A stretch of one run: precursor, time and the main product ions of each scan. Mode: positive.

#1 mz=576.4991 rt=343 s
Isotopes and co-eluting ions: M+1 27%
> 70 % at m/z 81.0704	95.0860	109.1016.
30–70 % at m/z 576.5074	245.2265	263.2373	67.0550	83.0862	57.0707	279.2303	69.0706	280.2633	97.1017.
10–30 % at m/z 123.1169	135.1167	133.1013	137.1321	121.1012	183.1380	71.0861	93.0701	107.0860	169.1220	161.1324	153.1272	147.1166	119.0855	55.0548.

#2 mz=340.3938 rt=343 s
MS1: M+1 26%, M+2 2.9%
> 70 % at m/z 340.3940.
≤ 10 % at m/z 60.0814.

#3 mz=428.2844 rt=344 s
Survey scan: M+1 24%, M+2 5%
> 70 % at m/z 428.2842.
≤ 10 % at m/z 216.8252	372.2209	325.3294	85.0288	89.0603	277.7836.

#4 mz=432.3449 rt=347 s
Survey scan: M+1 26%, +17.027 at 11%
> 70 % at m/z 415.3560.
30–70 % at m/z 397.3456	274.2138	89.0607	302.1722	137.0602	384.4521.

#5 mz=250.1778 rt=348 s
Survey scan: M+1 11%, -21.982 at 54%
> 70 % at m/z 250.1773.
10–30 % at m/z 91.0547.
≤ 10 % at m/z 218.0692	136.0615	240.8048	232.0759.

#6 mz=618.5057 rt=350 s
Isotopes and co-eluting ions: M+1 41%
> 70 % at m/z 618.5091.
10–30 % at m/z 320.2561.
≤ 10 % at m/z 214.8105	336.2509	60.9776.

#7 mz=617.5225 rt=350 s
> 70 % at m/z 617.5143.
≤ 10 % at m/z 336.2510	320.2602	321.2599	319.2241	320.2262	135.1786.

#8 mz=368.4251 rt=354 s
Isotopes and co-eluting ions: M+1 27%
> 70 % at m/z 368.4250.
≤ 10 % at m/z 214.9940	60.0813	60.9167.

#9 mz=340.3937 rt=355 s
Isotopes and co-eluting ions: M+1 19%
> 70 % at m/z 340.3939.
≤ 10 % at m/z 216.8255	60.0813.

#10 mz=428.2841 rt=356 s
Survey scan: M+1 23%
> 70 % at m/z 428.2842.
≤ 10 % at m/z 216.1133	372.2212	325.3287	368.2466	85.0292	81.9769.

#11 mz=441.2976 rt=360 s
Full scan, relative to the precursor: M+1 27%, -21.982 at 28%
> 70 % at m/z 441.2954.
10–30 % at m/z 218.0914.
≤ 10 % at m/z 315.1562	405.1101	90.9771	156.0647	101.0602	110.0147	119.0856	51.0533	151.9203	164.8618	111.0436.

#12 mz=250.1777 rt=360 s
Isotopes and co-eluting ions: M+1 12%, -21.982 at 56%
> 70 % at m/z 250.1768.
10–30 % at m/z 91.0547.
≤ 10 % at m/z 216.0774	204.1930.

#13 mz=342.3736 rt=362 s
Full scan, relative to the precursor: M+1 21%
> 70 % at m/z 342.3713.
10–30 % at m/z 58.0658	284.2955.
≤ 10 % at m/z 324.3632	214.9372	62.0608	57.0704	214.9125	71.0859	60.9699	85.1014	275.7580	83.0863	135.1282.

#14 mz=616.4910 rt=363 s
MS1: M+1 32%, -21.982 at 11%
> 70 % at m/z 616.4948.
10–30 % at m/z 320.2565.
≤ 10 % at m/z 319.2238	214.8118	334.2364	335.2377	318.2406	60.9770	89.0604.

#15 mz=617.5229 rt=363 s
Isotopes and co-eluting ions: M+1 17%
> 70 % at m/z 617.5194.
10–30 % at m/z 336.2510.
≤ 10 % at m/z 320.2607	321.2598	319.2227	338.2680	320.2208	109.1011	57.0705	293.2148	434.2110	81.0708.

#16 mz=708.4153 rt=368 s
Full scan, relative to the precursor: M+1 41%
> 70 % at m/z 88.1126.
10–30 % at m/z 215.7523.

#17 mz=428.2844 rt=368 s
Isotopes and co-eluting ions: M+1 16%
> 70 % at m/z 428.2844.
≤ 10 % at m/z 216.1279	325.3289	372.2227	216.1024	85.0283	141.9023	60.0625.

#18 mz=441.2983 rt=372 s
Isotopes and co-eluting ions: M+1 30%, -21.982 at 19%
> 70 % at m/z 441.2963.
≤ 10 % at m/z 315.1550	60.9823	119.0864	109.1011	62.9147	95.0856	268.2804	353.0757.

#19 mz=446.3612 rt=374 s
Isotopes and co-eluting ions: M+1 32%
> 70 % at m/z 302.1779.
30–70 % at m/z 60.9857	446.3572	115.8933.
10–30 % at m/z 180.1841	267.9318	427.4144.

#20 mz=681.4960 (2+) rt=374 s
> 70 % at m/z 214.7711	509.1860	133.0862.
30–70 % at m/z 177.1126	565.2473.
10–30 % at m/z 453.1251	223.0534	335.1773	117.0916	622.3119	621.3072	124.0814	279.1152	618.8567	271.2058	794.0822	367.6600.

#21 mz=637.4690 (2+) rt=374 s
> 70 % at m/z 581.2443.
30–70 % at m/z 525.1818	89.0603.
10–30 % at m/z 214.7594	133.0860	393.0868	337.0249.
≤ 10 % at m/z 177.1126	469.1157	164.9206	160.8277	302.2138	374.9120	662.2863	368.4264.

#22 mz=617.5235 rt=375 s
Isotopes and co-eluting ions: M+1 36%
> 70 % at m/z 617.5223.
10–30 % at m/z 336.2509.
≤ 10 % at m/z 338.2661	320.2580	319.2228	321.2606	95.0860.

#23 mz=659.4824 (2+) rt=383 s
> 70 % at m/z 133.0862.
30–70 % at m/z 177.1120.
10–30 % at m/z 302.1564	221.1391	1314.6644	724.6866	120.8610	117.0906	892.6796	919.9829	324.9142	135.1653.
≤ 10 % at m/z 104.5844.

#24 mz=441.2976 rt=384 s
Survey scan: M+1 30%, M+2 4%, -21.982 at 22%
> 70 % at m/z 441.2961.
10–30 % at m/z 215.8781	315.1567.
≤ 10 % at m/z 119.0852	302.2054	413.8099	335.0318	319.1503.

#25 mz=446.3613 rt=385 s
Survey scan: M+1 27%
> 70 % at m/z 446.3574.
10–30 % at m/z 60.9846	302.1637	254.1643	183.1406.
≤ 10 % at m/z 216.8094.

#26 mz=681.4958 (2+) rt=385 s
> 70 % at m/z 133.0857.
30–70 % at m/z 177.1117.
10–30 % at m/z 302.2063	543.3883	311.2940	97.1013	474.1906	117.0914	283.2606	1331.5283.
≤ 10 % at m/z 385.0033	159.1436	134.2808	94.7489.

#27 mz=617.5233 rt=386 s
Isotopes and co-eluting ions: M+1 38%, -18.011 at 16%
> 70 % at m/z 617.5229.
10–30 % at m/z 336.2508.
≤ 10 % at m/z 338.2673	320.2574	89.0600.

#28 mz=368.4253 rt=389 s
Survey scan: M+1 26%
> 70 % at m/z 368.4251.
≤ 10 % at m/z 60.0814.

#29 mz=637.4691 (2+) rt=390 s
> 70 % at m/z 581.2427.
30–70 % at m/z 525.1791	89.0603.
10–30 % at m/z 133.0859	214.7424	393.0884	337.0217	214.7688	177.1130.
≤ 10 % at m/z 469.1177	124.0807	239.0459	226.0800	582.2501	448.0677	637.4700	117.0903	549.2170	142.4458	90.0634	324.8746	340.8011.

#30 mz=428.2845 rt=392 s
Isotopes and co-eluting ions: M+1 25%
> 70 % at m/z 428.2844.
≤ 10 % at m/z 216.1081	372.2225	325.3287	280.7325	65.9794	255.0410.

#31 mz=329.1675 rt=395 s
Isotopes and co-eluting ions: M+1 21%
> 70 % at m/z 329.1674.
≤ 10 % at m/z 214.8699	214.8439	268.2633	60.9558	313.0511	95.1017	62.0608	60.9587	71.9455	153.9130	176.8366.

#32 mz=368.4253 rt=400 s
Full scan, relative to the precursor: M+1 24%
> 70 % at m/z 368.4250.
≤ 10 % at m/z 60.0814.

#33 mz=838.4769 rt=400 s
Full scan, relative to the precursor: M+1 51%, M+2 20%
> 70 % at m/z 184.0737.
30–70 % at m/z 838.4758.
10–30 % at m/z 59.0499	655.4810	60.9780.
≤ 10 % at m/z 419.6927	409.8515	282.2010	159.8033	642.6727.

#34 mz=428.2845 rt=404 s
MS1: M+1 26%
> 70 % at m/z 428.2845.
≤ 10 % at m/z 216.1152	372.2209	325.3293	309.2795	131.1160	264.0230	410.1859.

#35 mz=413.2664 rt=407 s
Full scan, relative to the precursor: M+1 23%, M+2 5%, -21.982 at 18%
> 70 % at m/z 413.2651.
30–70 % at m/z 301.1410	215.8788.
10–30 % at m/z 189.0156.
≤ 10 % at m/z 171.0045	383.8790	70.0421	240.2713	61.0171	175.8879	271.1492	69.8997	106.1407.

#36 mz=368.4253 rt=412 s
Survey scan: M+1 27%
> 70 % at m/z 368.4251.
≤ 10 % at m/z 60.0814.

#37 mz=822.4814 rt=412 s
> 70 % at m/z 184.0733.
≤ 10 % at m/z 822.4805	86.0970	124.9999.

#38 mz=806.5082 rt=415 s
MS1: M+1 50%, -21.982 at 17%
> 70 % at m/z 806.5076.
30–70 % at m/z 184.0732	370.1733	152.0069	219.1746.
10–30 % at m/z 241.1562	588.3404.
≤ 10 % at m/z 219.2682	89.0601	370.2234	133.0859	367.7227	112.0164	516.4303	153.1995.

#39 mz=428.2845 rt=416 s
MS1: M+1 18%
> 70 % at m/z 428.2845.
≤ 10 % at m/z 216.1030	372.2218	325.3290	216.1281	302.0458.

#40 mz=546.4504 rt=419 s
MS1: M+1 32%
> 70 % at m/z 546.4518.
10–30 % at m/z 320.2567.
≤ 10 % at m/z 292.2242	89.0602.

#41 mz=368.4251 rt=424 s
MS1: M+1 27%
> 70 % at m/z 368.4250.
≤ 10 % at m/z 60.0814.

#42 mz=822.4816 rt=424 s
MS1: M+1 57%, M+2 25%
> 70 % at m/z 184.0733.
10–30 % at m/z 822.4787.
≤ 10 % at m/z 86.0970	124.9999	639.4961	89.0597.

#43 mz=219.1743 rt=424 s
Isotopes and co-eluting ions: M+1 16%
> 70 % at m/z 219.1743.
≤ 10 % at m/z 203.1431.

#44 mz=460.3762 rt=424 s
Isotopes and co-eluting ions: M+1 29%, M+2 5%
> 70 % at m/z 443.3894	302.1794	442.3949.
30–70 % at m/z 137.0602	57.0706	173.0962	114.8645.

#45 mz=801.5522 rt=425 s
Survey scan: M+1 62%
> 70 % at m/z 219.1747.
30–70 % at m/z 184.0737.
≤ 10 % at m/z 185.0766	86.0969	665.0224	60.9843.

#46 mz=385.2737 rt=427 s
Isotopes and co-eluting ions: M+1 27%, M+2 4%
> 70 % at m/z 67.0548	79.0547	93.0703	91.0546.
30–70 % at m/z 81.0704	105.0702	95.0859	119.0858	107.0859	131.0856	117.0702	133.1010.
10–30 % at m/z 145.1017	57.0341	121.1014	55.0549	159.1170	109.1016	69.0704	129.0697	147.1170	157.1014	324.3250	161.1327	173.1325	143.0859.
≤ 10 % at m/z 135.1171	95.0497.

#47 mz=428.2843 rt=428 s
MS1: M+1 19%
> 70 % at m/z 428.2844.
≤ 10 % at m/z 216.1102	372.2208	325.3285	309.2782	420.3356	415.3422	77.0848.

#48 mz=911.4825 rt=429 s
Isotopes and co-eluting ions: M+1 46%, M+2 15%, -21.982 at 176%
> 70 % at m/z 911.4822.
30–70 % at m/z 509.2051.
10–30 % at m/z 527.2159	124.9379	214.8549.
≤ 10 % at m/z 198.9739	142.9483	176.9934	373.2122	583.2408.

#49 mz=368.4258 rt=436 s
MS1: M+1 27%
> 70 % at m/z 368.4257.
≤ 10 % at m/z 60.0813.

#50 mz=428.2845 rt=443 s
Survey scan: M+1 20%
> 70 % at m/z 428.2845.
≤ 10 % at m/z 372.2237	60.9823	311.2952	325.3304	309.2787	138.0540	211.8239.

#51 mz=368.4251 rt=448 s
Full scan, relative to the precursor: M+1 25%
> 70 % at m/z 368.4250.
≤ 10 % at m/z 60.0815.

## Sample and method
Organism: Mus musculus
Mass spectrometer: Thermo Q Exactive HF-X Orbitrap
Preparation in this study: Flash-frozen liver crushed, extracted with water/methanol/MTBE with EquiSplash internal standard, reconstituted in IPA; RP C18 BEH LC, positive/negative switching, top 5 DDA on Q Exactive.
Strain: C57BL/6J
Method: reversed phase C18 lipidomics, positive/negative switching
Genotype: wild type
Material: liver
Extract: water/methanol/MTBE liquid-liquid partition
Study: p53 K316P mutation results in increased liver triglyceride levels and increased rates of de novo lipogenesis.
